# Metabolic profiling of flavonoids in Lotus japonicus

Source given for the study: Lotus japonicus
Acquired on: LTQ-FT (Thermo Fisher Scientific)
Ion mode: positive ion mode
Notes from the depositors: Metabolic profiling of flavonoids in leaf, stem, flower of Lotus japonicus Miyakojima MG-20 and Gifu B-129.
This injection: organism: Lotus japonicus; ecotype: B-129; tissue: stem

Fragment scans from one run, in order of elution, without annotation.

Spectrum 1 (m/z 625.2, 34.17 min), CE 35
m/z 317.1   29; 318.2   2; 463.0   100; 464.0   11; 478.9   2; 605.1   1; 606.1   1.

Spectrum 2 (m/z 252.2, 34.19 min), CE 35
m/z 173.0   2; 174.0   2; 175.0   3; 195.2   2; 207.0   100; 208.1   9; 211.1   5; 219.2   1; 235.1   2.

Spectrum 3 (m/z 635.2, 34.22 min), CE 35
m/z 217.1   3; 251.2   5; 279.2   11; 291.1   14; 311.2   63; 323.2   100; 325.2   4; 341.0   44; 443.2   4; 472.9   5.

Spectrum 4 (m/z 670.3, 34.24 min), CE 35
m/z 279.1   5; 311.2   40; 323.1   41; 325.2   8; 341.0   73; 358.9   13; 473.1   7; 502.9   15; 634.3   27; 634.9   100.

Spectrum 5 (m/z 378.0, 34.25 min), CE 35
m/z 308.0   4; 309.2   27; 310.0   100; 311.1   13.

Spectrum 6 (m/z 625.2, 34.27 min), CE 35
m/z 317.1   26; 318.1   3; 463.0   100; 464.1   9; 479.0   2.

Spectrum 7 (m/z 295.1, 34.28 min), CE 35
m/z 94.0   2; 104.1   2; 173.1   2; 174.1   13; 202.1   6; 233.1   6; 249.1   100; 250.0   14; 277.0   41; 278.1   6.

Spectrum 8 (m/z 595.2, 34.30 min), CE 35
m/z 303.1   6; 449.0   100; 450.2   2.

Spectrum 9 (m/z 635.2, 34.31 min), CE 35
m/z 251.2   5; 279.1   8; 291.2   13; 311.1   57; 323.1   100; 324.1   3; 325.2   7; 341.0   44; 443.1   4; 472.9   6.

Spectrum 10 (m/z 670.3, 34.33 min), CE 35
m/z 279.2   6; 291.2   4; 311.1   32; 323.2   34; 325.2   6; 340.9   66; 358.9   14; 503.0   15; 634.9   100; 635.9   5.

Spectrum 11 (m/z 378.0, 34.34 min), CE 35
m/z 308.0   5; 309.3   30; 310.0   100; 311.0   12.

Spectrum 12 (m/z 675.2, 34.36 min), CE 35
m/z 297.1   7; 298.8   10; 317.1   100; 318.1   12; 381.2   10; 441.1   10; 543.2   19; 645.3   30; 646.3   7; 657.3   27.

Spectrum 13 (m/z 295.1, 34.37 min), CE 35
m/z 94.1   2; 146.1   1; 173.0   2; 174.1   8; 202.0   4; 233.1   4; 249.1   100; 250.1   16; 277.0   24; 278.0   3.

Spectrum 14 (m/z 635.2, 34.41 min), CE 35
m/z 251.2   6; 279.1   9; 291.2   14; 311.2   55; 323.2   100; 324.1   3; 325.2   6; 340.9   37; 443.3   5; 472.9   3.

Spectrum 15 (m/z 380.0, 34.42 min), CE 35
m/z 309.9   17; 310.9   44; 311.9   100; 312.9   13.

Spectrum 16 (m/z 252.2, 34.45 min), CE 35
m/z 115.1   1; 174.1   1; 175.1   3; 195.2   2; 207.1   100; 208.2   9; 211.0   5; 229.0   2; 232.5   1; 235.1   1.

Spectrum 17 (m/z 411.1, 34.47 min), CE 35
m/z 349.2   8; 375.2   4; 393.1   100; 394.2   6.

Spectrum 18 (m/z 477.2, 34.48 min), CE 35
m/z 163.2   16; 209.1   47; 227.0   20; 283.2   54; 301.1   17; 391.1   27; 423.0   26; 441.2   26; 458.3   34; 459.2   100.

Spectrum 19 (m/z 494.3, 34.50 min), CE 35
m/z 193.2   6; 211.2   13; 229.1   19; 423.2   6; 441.1   7; 451.2   2; 458.5   8; 459.1   100; 476.3   7; 476.9   22.

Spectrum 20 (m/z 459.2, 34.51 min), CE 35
m/z 193.2   87; 211.2   15; 235.1   10; 253.1   18; 295.2   19; 319.2   21; 385.2   8; 405.1   26; 423.1   74; 441.1   100.

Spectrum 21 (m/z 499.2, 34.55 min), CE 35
m/z 245.2   3; 251.1   2; 289.2   1; 413.2   10; 414.3   2; 437.3   3; 455.2   100; 456.3   20; 463.2   1; 481.2   4.

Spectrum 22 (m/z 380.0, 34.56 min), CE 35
m/z 309.9   20; 310.9   43; 311.9   100; 312.9   13.

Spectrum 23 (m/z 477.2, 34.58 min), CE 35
m/z 193.3   7; 209.2   8; 211.1   27; 229.1   34; 283.2   16; 301.1   12; 423.2   15; 441.2   22; 458.3   18; 459.1   100.

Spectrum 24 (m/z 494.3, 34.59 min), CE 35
m/z 175.2   1; 193.3   6; 211.1   13; 229.1   18; 295.1   2; 319.2   1; 423.1   5; 441.0   9; 459.1   100; 476.7   27.

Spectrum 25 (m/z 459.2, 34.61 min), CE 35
m/z 193.1   89; 211.1   18; 235.1   8; 253.1   12; 295.1   20; 301.2   8; 319.1   21; 405.0   22; 423.1   72; 441.1   100.

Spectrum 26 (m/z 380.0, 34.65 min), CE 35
m/z 310.0   21; 311.0   45; 312.0   100; 313.0   13.

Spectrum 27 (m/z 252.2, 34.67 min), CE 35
m/z 172.8   2; 174.0   1; 175.0   5; 195.1   1; 207.0   100; 208.1   10; 211.0   6; 212.1   1; 228.8   1; 235.0   1.

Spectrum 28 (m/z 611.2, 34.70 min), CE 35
m/z 195.1   14; 287.1   100; 365.3   11; 368.3   11; 397.2   83; 398.3   25; 436.2   12; 448.2   89; 449.1   59; 577.3   22.

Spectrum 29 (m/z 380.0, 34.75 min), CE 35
m/z 310.0   18; 310.9   38; 311.9   100; 313.0   12.

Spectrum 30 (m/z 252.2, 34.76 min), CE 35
m/z 173.0   2; 174.1   3; 175.0   5; 195.0   2; 207.0   100; 208.2   9; 211.1   5; 232.0   1; 233.2   1; 235.2   3.

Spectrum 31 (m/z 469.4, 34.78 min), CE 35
m/z 235.2   100; 289.1   69; 425.2   41; 427.3   32; 428.1   40; 433.2   31; 450.1   51; 451.1   60; 452.2   57; 459.0   39.

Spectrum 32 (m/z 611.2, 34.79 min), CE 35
m/z 195.1   10; 287.1   100; 365.3   9; 368.2   9; 397.2   68; 398.2   22; 436.2   11; 448.2   69; 449.1   48; 577.3   18.

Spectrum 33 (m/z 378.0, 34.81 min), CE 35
m/z 308.1   6; 309.1   20; 310.0   100; 311.1   11.

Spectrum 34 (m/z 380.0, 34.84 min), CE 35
m/z 309.9   19; 311.0   39; 311.9   100; 313.0   14; 360.1   2.

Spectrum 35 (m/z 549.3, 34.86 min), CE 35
m/z 211.2   25; 371.1   4; 372.9   12; 401.2   100; 402.2   21; 403.2   9; 419.1   6; 503.3   5; 504.3   12; 530.1   9.

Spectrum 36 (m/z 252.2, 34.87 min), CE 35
m/z 117.1   1; 173.0   2; 174.0   3; 175.1   4; 176.0   2; 195.1   2; 207.1   100; 208.1   9; 211.1   7; 235.1   2.

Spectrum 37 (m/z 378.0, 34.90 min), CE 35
m/z 308.0   4; 309.2   20; 310.0   100; 310.9   16.

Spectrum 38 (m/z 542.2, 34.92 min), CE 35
m/z 230.9   35; 248.9   30; 295.1   27; 302.9   16; 313.0   26; 330.9   41; 389.0   44; 406.9   100; 407.9   13; 424.8   85.

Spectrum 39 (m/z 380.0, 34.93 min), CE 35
m/z 309.9   20; 311.0   41; 311.9   100; 312.9   13.

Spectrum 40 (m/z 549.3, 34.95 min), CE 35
m/z 211.1   100; 327.2   10; 371.1   12; 372.2   16; 372.9   33; 401.2   89; 402.2   18; 503.2   22; 504.1   28; 505.3   11.

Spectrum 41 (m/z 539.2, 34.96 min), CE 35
m/z 291.2   28; 435.1   23; 450.2   27; 452.2   30; 453.1   100; 477.2   22; 494.1   26; 495.1   38; 519.4   25; 522.2   24.

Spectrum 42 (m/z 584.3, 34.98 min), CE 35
m/z 338.9   100; 422.1   24; 548.5   40; 549.2   37; 553.4   50; 554.5   32; 555.5   36; 563.0   73; 565.2   31; 566.4   28.

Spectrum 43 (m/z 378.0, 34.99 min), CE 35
m/z 308.0   5; 309.1   24; 309.9   100; 311.0   13.

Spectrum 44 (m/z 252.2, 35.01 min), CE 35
m/z 173.0   3; 174.2   2; 175.0   5; 195.2   2; 197.2   1; 207.1   100; 208.1   7; 211.0   7; 212.1   1; 235.1   1.

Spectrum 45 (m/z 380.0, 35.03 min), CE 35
m/z 310.0   14; 311.0   43; 312.0   100; 312.9   11.

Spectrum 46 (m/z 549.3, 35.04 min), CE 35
m/z 175.3   5; 193.0   15; 211.1   73; 372.9   20; 401.2   100; 402.1   19; 403.3   9; 503.1   7; 504.1   12; 530.2   8.

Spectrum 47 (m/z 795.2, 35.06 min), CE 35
m/z 309.2   10; 321.1   14; 341.1   63; 353.2   100; 355.2   23; 370.9   48; 571.0   16; 589.1   28; 617.3   7; 619.2   13.

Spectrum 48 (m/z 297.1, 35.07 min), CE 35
m/z 147.0   100; 148.3   1; 165.1   5; 249.3   6; 250.1   22; 251.1   6; 279.1   24.

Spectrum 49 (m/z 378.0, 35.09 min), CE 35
m/z 308.0   7; 309.2   24; 309.9   100; 310.9   13.

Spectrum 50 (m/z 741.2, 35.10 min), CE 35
m/z 287.1   63; 329.2   2; 397.2   2; 433.0   100; 577.1   1; 579.1   16; 595.0   8; 722.3   1; 723.1   1.

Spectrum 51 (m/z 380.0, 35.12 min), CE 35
m/z 309.9   22; 310.9   42; 311.9   100; 313.0   12.

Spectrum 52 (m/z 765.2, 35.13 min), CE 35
m/z 311.2   78; 323.2   88; 325.2   26; 331.1   51; 341.0   38; 541.1   43; 559.0   100; 589.1   24; 617.1   35; 735.0   39.

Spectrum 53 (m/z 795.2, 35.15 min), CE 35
m/z 309.2   8; 321.1   13; 341.1   58; 353.1   100; 355.2   25; 371.0   44; 571.1   13; 589.0   25; 619.0   12; 764.7   7.

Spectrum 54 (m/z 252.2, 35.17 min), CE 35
m/z 173.0   2; 174.3   2; 175.2   3; 195.1   3; 207.1   100; 208.2   11; 210.9   8; 212.0   2; 228.9   2; 235.0   2.

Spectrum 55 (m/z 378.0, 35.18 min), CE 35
m/z 308.0   4; 309.0   15; 309.9   100; 311.0   13.

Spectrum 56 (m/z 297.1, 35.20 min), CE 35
m/z 147.1   100; 148.2   2; 165.0   5; 249.0   3; 250.1   18; 251.0   6; 279.1   22.

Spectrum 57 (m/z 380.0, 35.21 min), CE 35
m/z 310.0   17; 311.0   39; 312.0   100; 313.1   10.

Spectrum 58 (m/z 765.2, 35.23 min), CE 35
m/z 291.1   16; 311.1   77; 323.2   93; 325.1   28; 341.1   34; 523.1   28; 541.0   35; 559.1   100; 589.0   16; 734.9   48.

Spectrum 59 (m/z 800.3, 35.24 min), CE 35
m/z 311.1   46; 323.1   35; 325.3   11; 341.0   20; 522.9   13; 541.1   21; 559.0   69; 735.0   27; 764.9   100; 765.9   10.

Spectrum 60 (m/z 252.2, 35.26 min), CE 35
m/z 174.0   2; 175.0   3; 193.1   2; 195.1   3; 207.1   100; 208.2   10; 211.0   7; 232.9   2; 234.1   2; 236.1   2.
